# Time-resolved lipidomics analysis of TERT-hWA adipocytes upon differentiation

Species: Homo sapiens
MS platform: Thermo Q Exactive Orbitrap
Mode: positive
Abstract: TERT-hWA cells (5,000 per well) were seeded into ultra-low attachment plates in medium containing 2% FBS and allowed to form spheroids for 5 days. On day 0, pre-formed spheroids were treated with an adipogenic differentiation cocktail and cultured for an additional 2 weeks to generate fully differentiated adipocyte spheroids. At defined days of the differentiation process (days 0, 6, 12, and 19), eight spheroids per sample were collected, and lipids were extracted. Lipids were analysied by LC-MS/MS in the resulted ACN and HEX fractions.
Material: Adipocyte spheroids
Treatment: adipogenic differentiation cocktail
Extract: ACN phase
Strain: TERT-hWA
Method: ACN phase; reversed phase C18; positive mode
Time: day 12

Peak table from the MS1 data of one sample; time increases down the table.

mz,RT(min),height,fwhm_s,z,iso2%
830.4908,11.48,1.2e5,16,1,-
304.2124,11.48,5.6e4,391,-,-
393.2885,11.48,4.9e4,56,-,-
824.5359,11.48,4.9e4,13,-,-
452.3374,11.48,3.9e4,29,-,-
278.2693,11.48,3.8e4,40,-,-
790.5347,11.53,1.7e5,13,-,-
794.5700,11.53,9.8e4,19,1,-
812.5185,11.53,7.5e4,11,-,-
692.5232,11.53,6.1e4,13,-,-
325.1997,11.53,3.6e4,45,-,-
330.2641,11.53,3.4e4,35,-,-
373.1397,11.57,4.4e4,120,-,-
281.1652,11.57,4.2e4,56,-,-
330.1703,11.57,3.6e4,19,-,-
778.5744,11.62,7.0e4,11,-,-
322.2956,11.62,3.4e4,16,-,-
738.6244,11.66,7.5e4,11,-,-
359.2544,11.66,4.5e4,246,-,-
373.0699,11.70,3.9e4,13,-,-
317.1363,11.75,4.5e4,21,-,-
420.2604,11.75,4.2e4,21,-,-
748.5861,11.79,8.2e4,45,1,-
312.2529,11.79,3.7e4,27,-,-
378.3583,11.88,5.7e4,322,-,-
336.2384,11.88,4.0e4,75,-,-
311.1846,11.88,3.7e4,88,-,-
1096.0473,11.93,1.6e5,11,1,-
949.7958,11.93,1.0e5,13,-,-
596.6101,11.93,1.0e5,16,-,-
800.6169,11.93,6.5e4,35,-,-
562.8184,11.93,5.9e4,260,-,-
299.2583,11.93,4.8e4,121,-,-
297.1313,11.93,4.1e4,35,-,-
265.1801,11.93,3.7e4,24,-,-
346.0097,11.93,3.2e4,16,-,-
640.8348,11.97,5.8e4,255,-,-
777.8129,11.97,3.7e4,29,-,-
309.2837,11.97,3.5e4,40,-,-
770.6068,12.01,1.6e5,43,1,-
713.2360,12.01,1.4e5,13,1,-
572.8479,12.01,7.8e4,357,-,-
630.8057,12.01,6.0e4,198,-,-
276.1810,12.01,4.3e4,59,-,-
320.2436,12.01,4.3e4,93,-,-
255.1209,12.01,3.8e4,24,-,-
532.5312,12.06,9.1e4,19,-,-
750.5371,12.06,8.0e4,13,-,-
426.8423,12.06,7.9e4,308,-,-
494.8305,12.06,6.8e4,332,-,-
399.2506,12.06,4.2e4,45,-,-
294.2644,12.06,4.0e4,70,-,-
635.8801,12.06,4.0e4,27,-,-
468.8907,12.06,4.0e4,45,-,-
312.2303,12.06,3.7e4,37,-,-
886.7689,12.06,3.3e4,13,-,-
1146.3289,12.10,1.4e5,11,1,100
615.4962,12.10,1.2e5,19,-,-
610.5418,12.10,8.3e4,29,-,-
258.2068,12.10,4.3e4,93,-,-
360.3114,12.10,4.2e4,19,-,-
276.8789,12.10,3.6e4,27,-,-
406.2444,12.15,3.6e4,21,-,-
584.5262,12.19,1.7e5,13,1,-
774.6016,12.19,1.6e5,54,-,-
334.2227,12.19,8.2e4,1050,-,-
605.4556,12.19,7.6e4,11,-,-
474.4891,12.19,7.4e4,19,-,-
814.4963,12.19,6.4e4,11,-,-
456.2305,12.19,5.3e4,506,-,-
384.3479,12.19,3.5e4,21,-,-
778.5752,12.24,7.3e4,21,-,-
563.4663,12.24,7.2e4,13,-,-
747.5120,12.24,6.9e4,13,-,-
882.4832,12.24,4.2e4,11,-,-
724.4908,12.28,1.0e5,11,-,-
717.3883,12.28,6.5e4,11,-,-
766.5754,12.28,5.9e4,43,-,-
315.1786,12.28,4.0e4,51,-,-
309.1679,12.28,3.7e4,48,-,-
476.9059,12.28,3.6e4,48,-,-
641.5132,12.33,1.4e5,16,1,-
772.6222,12.33,1.4e5,46,-,-
747.1699,12.33,1.0e5,16,-,-
636.5579,12.33,9.0e4,11,-,-
408.3111,12.33,4.2e4,97,-,-
794.6062,12.33,3.8e4,16,-,-
330.1703,12.37,4.0e4,24,-,-
346.0324,12.37,3.8e4,38,-,-
342.3008,12.42,4.3e4,67,-,-
283.1906,12.42,4.2e4,38,-,-
431.2382,12.42,3.8e4,16,-,-
796.5856,12.46,5.9e4,11,-,-
480.1586,12.46,3.8e4,43,-,-
688.5224,12.46,3.3e4,19,-,-
773.6257,12.51,6.5e4,46,-,-
326.2543,12.51,4.0e4,56,-,-
377.3271,12.51,3.5e4,29,-,-
360.2374,12.51,3.4e4,13,-,-
768.5891,12.55,5.0e4,27,-,-
373.0699,12.55,4.0e4,54,-,-
360.3113,12.55,3.7e4,40,-,-
390.2493,12.55,3.5e4,29,-,-
302.2331,12.55,3.4e4,32,-,-
336.2387,12.55,3.2e4,19,-,-
770.5703,12.60,1.2e5,16,-,-
708.8206,12.60,4.8e4,257,-,-
582.8637,12.60,4.5e4,27,-,-
283.1158,12.60,4.1e4,59,-,-
468.8159,12.60,3.5e4,21,-,-
785.6545,12.64,1.7e5,59,1,-
536.8792,12.64,3.7e4,32,-,-
720.5912,12.68,1.1e5,51,-,-
657.5087,12.68,6.3e4,11,-,-
367.1735,12.68,4.8e4,56,-,-
329.2304,12.68,3.5e4,11,-,-
551.5522,12.73,5.6e4,11,-,-
335.1750,12.73,4.3e4,46,-,-
381.3415,12.73,3.4e4,51,-,-
344.2073,12.73,3.3e4,24,-,-
316.2487,12.77,3.5e4,11,-,-
383.1691,12.77,3.3e4,19,-,-
288.9225,12.77,3.2e4,32,-,-
610.5411,12.82,8.2e4,13,-,-
754.5769,12.82,7.6e4,16,-,-
631.4929,12.82,4.4e4,16,-,-
721.5949,12.82,4.3e4,29,-,-
297.1315,12.82,4.0e4,64,-,-
470.8128,12.82,3.8e4,11,-,-
529.4624,12.86,4.6e4,11,-,-
297.1686,12.86,3.8e4,24,-,-
252.1810,12.86,3.4e4,40,-,-
717.5631,12.91,4.9e4,32,-,-
343.1734,12.91,3.8e4,62,-,-
488.5046,12.95,6.9e4,21,-,-
768.5529,12.95,5.6e4,13,-,-
810.5998,13.00,1.2e5,43,1,-
316.1757,13.04,4.1e4,37,-,-
830.8091,13.04,4.1e4,37,-,-
759.6392,13.08,6.7e4,35,-,-
763.6043,13.08,6.3e4,40,-,-
427.8476,13.08,4.2e4,40,-,-
322.2956,13.08,3.8e4,72,-,-
419.3526,13.13,1.2e5,16,-,-
943.7379,13.13,8.9e4,22,1,-
590.5521,13.13,8.4e4,11,-,-
492.4419,13.13,5.7e4,13,-,-
389.3466,13.13,4.6e4,255,-,-
273.1391,13.13,4.4e4,72,-,-
326.2691,13.13,4.3e4,80,-,-
765.5787,13.17,5.2e4,32,-,-
750.5608,13.17,4.6e4,16,-,-
327.3820,13.17,4.0e4,161,-,-
780.5924,13.17,3.9e4,11,-,-
786.2540,13.22,1.3e5,11,1,-
271.1898,13.22,4.4e4,83,-,-
366.2643,13.22,4.1e4,107,-,-
421.8890,13.22,4.1e4,24,-,-
402.8251,13.22,3.7e4,43,-,-
377.3271,13.22,3.6e4,16,-,-
261.1313,13.22,3.4e4,43,-,-
754.5763,13.26,1.2e5,16,1,-
311.1842,13.26,4.0e4,24,-,-
776.8067,13.26,4.0e4,67,-,-
279.1803,13.26,3.7e4,46,-,-
344.0351,13.26,3.6e4,37,-,-
406.2445,13.31,3.8e4,19,-,-
756.5907,13.35,7.4e4,24,-,-
800.6737,13.40,4.8e4,27,-,-
406.3298,13.40,4.0e4,19,-,-
820.7788,13.40,3.8e4,27,-,-
260.1941,13.44,3.7e4,99,-,-
302.2330,13.44,3.7e4,19,-,-
596.6101,13.49,1.0e5,16,-,-
624.6420,13.49,6.1e4,16,-,-
639.6605,13.49,5.0e4,19,-,-
652.6727,13.53,1.3e5,16,1,-
799.6702,13.53,9.0e4,51,-,-
316.2123,13.53,5.3e4,346,-,-
312.2530,13.53,4.6e4,105,-,-
284.1862,13.53,4.1e4,19,-,-
366.2644,13.58,4.0e4,19,-,-
612.5573,13.62,1.2e5,16,-,-
252.2173,13.62,5.2e4,458,-,-
536.8038,13.67,3.9e4,30,-,-
698.7925,13.67,3.5e4,38,-,-
752.5580,13.71,7.1e4,13,-,-
286.2745,13.71,4.2e4,142,-,-
328.2485,13.71,3.7e4,14,-,-
591.4969,13.76,1.3e5,13,-,-
283.1755,13.76,3.7e4,67,-,-
476.9056,13.80,4.4e4,182,-,-
346.0322,13.80,3.7e4,29,-,-
468.8156,13.85,4.2e4,102,-,-
407.2822,13.85,3.7e4,40,-,-
772.6219,13.89,6.8e4,51,-,-
326.2543,13.89,4.4e4,89,-,-
400.8282,13.94,4.3e4,43,-,-
302.2330,13.94,4.0e4,16,-,-
277.1423,13.94,4.0e4,51,-,-
421.8893,13.94,3.9e4,73,-,-
305.2448,13.98,4.2e4,24,-,-
427.8472,13.98,4.0e4,32,-,-
810.6830,14.07,8.2e4,13,-,-
832.6657,14.07,7.9e4,11,-,-
792.6720,14.07,7.2e4,27,-,-
352.2338,14.07,4.6e4,260,-,-
305.2524,14.07,3.9e4,32,-,-
797.6276,14.11,8.9e4,24,1,-
284.1862,14.11,3.8e4,24,-,-
659.5239,14.16,1.6e5,13,1,-
835.6678,14.16,1.2e5,48,1,-
406.3299,14.16,3.9e4,19,-,-
693.8374,14.25,4.2e4,24,-,-
400.9035,14.29,5.7e4,474,-,-
330.2643,14.34,3.7e4,24,-,-
295.9428,14.38,4.5e4,51,-,-
845.8006,14.38,4.1e4,30,-,-
513.3721,14.38,4.0e4,22,-,-
604.7904,14.38,3.5e4,14,-,-
702.4133,14.43,4.9e4,27,-,-
427.2463,14.43,4.2e4,140,-,-
276.8788,14.43,4.2e4,102,-,-
495.8345,14.43,4.0e4,65,-,-
420.9686,14.43,4.0e4,24,-,-
470.8127,14.47,4.4e4,27,-,-
293.1364,14.47,4.1e4,62,-,-
321.2057,14.47,3.3e4,21,-,-
320.2437,14.52,4.1e4,32,-,-
381.3415,14.52,3.5e4,30,-,-
765.5789,14.52,3.5e4,24,-,-
328.3215,14.56,4.6e4,134,-,-
402.8252,14.56,3.8e4,40,-,-
536.8786,14.56,3.3e4,19,-,-
332.0059,14.61,4.3e4,115,-,-
276.1196,14.65,4.3e4,59,-,-
283.1756,14.65,3.9e4,94,-,-
285.2428,14.65,3.8e4,59,-,-
665.4616,14.65,3.7e4,40,-,-
296.2437,14.65,3.6e4,21,-,-
383.1690,14.70,4.4e4,24,-,-
536.8037,14.70,4.1e4,80,-,-
400.8282,14.70,3.5e4,16,-,-
954.7575,14.74,4.0e4,80,-,-
336.2384,14.74,4.0e4,27,-,-
319.2847,14.74,3.7e4,24,-,-
261.1313,14.79,4.7e4,102,-,-
316.1755,14.79,4.4e4,40,-,-
278.1319,14.79,3.5e4,51,-,-
258.2069,14.83,4.7e4,276,-,-
800.3058,15.01,1.0e5,13,-,-
536.8786,15.01,3.9e4,48,-,-
645.5439,15.05,8.7e4,32,-,-
694.7196,15.05,7.6e4,21,-,-
631.5548,15.05,4.8e4,13,-,-
640.5886,15.10,5.4e4,27,-,-
420.9687,15.14,4.4e4,27,-,-
295.9428,15.19,4.6e4,11,-,-
309.2837,15.19,4.4e4,118,-,-
277.1780,15.19,4.1e4,43,-,-
375.2145,15.19,3.7e4,53,-,-
344.0351,15.19,3.7e4,29,-,-
619.5283,15.23,8.3e4,13,-,-
682.5995,15.23,5.2e4,19,-,-
765.5792,15.23,3.9e4,32,-,-
353.1575,15.23,3.9e4,24,-,-
279.1803,15.23,3.7e4,99,-,-
300.1138,15.27,3.8e4,40,-,-
562.5209,15.32,4.7e4,48,-,-
468.8908,15.36,5.4e4,407,-,-
330.2641,15.36,4.0e4,16,-,-
326.2544,15.41,4.5e4,54,-,-
563.8223,15.41,4.3e4,24,-,-
439.8725,15.41,3.7e4,30,-,-
359.2545,15.41,3.3e4,32,-,-
801.6860,15.45,6.0e4,40,-,-
400.8281,15.45,4.0e4,32,-,-
328.2485,15.45,3.9e4,83,-,-
373.1398,15.45,3.6e4,19,-,-
319.2847,15.50,3.9e4,30,-,-
672.5268,15.50,3.8e4,75,-,-
708.8195,15.54,3.7e4,27,-,-
276.2174,15.59,5.2e4,362,-,-
1032.7742,15.59,4.5e4,32,-,-
265.1050,15.59,3.8e4,27,-,-
421.8890,15.59,3.5e4,27,-,-
538.1650,15.68,4.7e4,134,-,-
562.5210,15.72,3.5e4,11,-,-
834.6810,15.77,8.4e4,13,-,-
812.6995,15.77,7.7e4,11,-,-
300.1811,15.77,5.1e4,386,-,-
845.8006,15.77,4.3e4,35,-,-
337.1624,15.81,3.9e4,32,-,-
381.3413,15.81,3.7e4,19,-,-
300.2538,15.81,3.6e4,16,-,-
429.3196,15.90,4.3e4,27,-,-
703.8673,15.90,3.7e4,30,-,-
555.1778,15.90,3.7e4,27,-,-
765.5786,15.95,4.0e4,24,-,-
285.2429,15.95,3.8e4,40,-,-
470.8128,15.99,4.0e4,73,-,-
279.1210,16.04,4.2e4,38,-,-
830.8087,16.08,4.9e4,217,-,-
693.8375,16.08,4.3e4,38,-,-
399.2505,16.13,5.2e4,255,-,-
279.1803,16.13,4.7e4,54,-,-
536.8796,16.13,4.2e4,27,-,-
820.7790,16.13,4.1e4,110,-,-
479.3942,16.13,4.0e4,27,-,-
289.1777,16.13,3.5e4,16,-,-
604.7911,16.13,3.5e4,24,-,-
480.1586,16.17,4.8e4,166,-,-
284.1862,16.17,4.3e4,51,-,-
315.1499,16.17,4.2e4,21,-,-
310.2009,16.17,4.2e4,78,-,-
462.1474,16.22,5.2e4,70,-,-
420.2602,16.22,4.3e4,249,-,-
373.1397,16.30,4.2e4,29,-,-
495.8348,16.30,4.2e4,35,-,-
601.4727,16.35,3.7e4,38,-,-
322.2956,16.39,4.5e4,51,-,-
273.1391,16.44,4.4e4,43,-,-
582.8633,16.48,4.4e4,40,-,-
489.8768,16.48,3.9e4,24,-,-
463.1316,16.48,3.5e4,78,-,-
429.3197,16.53,4.2e4,24,-,-
295.9428,16.53,4.2e4,24,-,-
604.8675,16.53,3.6e4,16,-,-
267.2322,16.53,3.6e4,24,-,-
647.5595,16.57,7.9e4,11,-,-
954.7575,16.57,4.4e4,16,-,-
421.8892,16.62,4.4e4,51,-,-
462.1473,16.71,5.1e4,24,-,-
393.2880,16.71,4.1e4,21,-,-
538.8007,16.75,4.2e4,88,-,-
310.2010,16.75,4.0e4,32,-,-
334.2953,16.75,3.6e4,38,-,-
431.2386,16.80,5.2e4,346,-,-
322.2228,16.80,5.0e4,19,-,-
316.2122,16.80,4.6e4,62,-,-
321.2060,16.80,4.1e4,27,-,-
697.8498,16.80,3.8e4,16,-,-
274.1888,16.80,3.6e4,16,-,-
305.2524,16.84,5.1e4,97,-,-
336.2385,16.84,3.9e4,19,-,-
276.1196,16.84,3.8e4,29,-,-
286.2745,16.88,4.5e4,59,-,-
920.3122,16.93,1.3e5,11,1,76
351.1783,16.93,4.5e4,27,-,-
346.0323,16.93,3.9e4,38,-,-
737.5740,16.97,6.6e4,11,-,-
328.2484,16.97,4.5e4,67,-,-
427.8473,16.97,4.2e4,161,-,-
563.8223,16.97,4.2e4,45,-,-
300.2538,17.02,4.6e4,30,-,-
330.2641,17.02,4.0e4,56,-,-
368.2926,17.02,3.8e4,24,-,-
265.1050,17.02,3.6e4,38,-,-
300.1137,17.06,5.0e4,27,-,-
1054.2992,17.16,1.6e5,13,1,77
389.3465,17.24,4.7e4,64,-,-
276.1194,17.24,4.1e4,19,-,-
274.1887,17.24,3.8e4,16,-,-
601.4722,17.29,4.0e4,27,-,-
322.2229,17.33,5.2e4,85,-,-
536.8790,17.33,4.5e4,91,-,-
604.7907,17.33,4.0e4,35,-,-
495.8345,17.38,4.9e4,51,-,-
285.1692,17.38,4.4e4,37,-,-
479.3941,17.38,4.2e4,56,-,-
319.2847,17.42,5.1e4,104,-,-
765.5785,17.42,4.1e4,56,-,-
326.2544,17.42,4.1e4,53,-,-
284.1862,17.42,4.0e4,45,-,-
536.8037,17.46,4.9e4,149,-,-
338.2324,17.46,4.6e4,27,-,-
289.1413,17.46,4.4e4,45,-,-
346.0321,17.46,4.2e4,35,-,-
315.1497,17.46,4.1e4,27,-,-
562.5209,17.51,4.3e4,16,-,-
353.1940,17.51,4.2e4,43,-,-
439.8725,17.51,4.2e4,53,-,-
628.1940,17.51,3.9e4,29,-,-
1042.8029,17.51,3.8e4,16,-,-
318.1187,17.51,3.7e4,19,-,-
283.1755,17.55,4.3e4,83,-,-
307.3040,17.55,4.0e4,16,-,-
470.8127,17.64,4.4e4,78,-,-
322.2956,17.64,4.2e4,72,-,-
703.8674,17.64,4.0e4,35,-,-
357.2040,17.64,3.6e4,16,-,-
855.8300,17.69,5.0e4,24,-,-
421.8891,17.73,4.5e4,45,-,-
845.8006,17.78,4.9e4,67,-,-
341.2670,17.78,4.5e4,45,-,-
463.1315,17.78,4.0e4,19,-,-
305.1723,17.78,3.6e4,24,-,-
350.2179,17.82,4.5e4,70,-,-
672.5264,17.82,4.4e4,40,-,-
321.2405,17.82,4.0e4,53,-,-
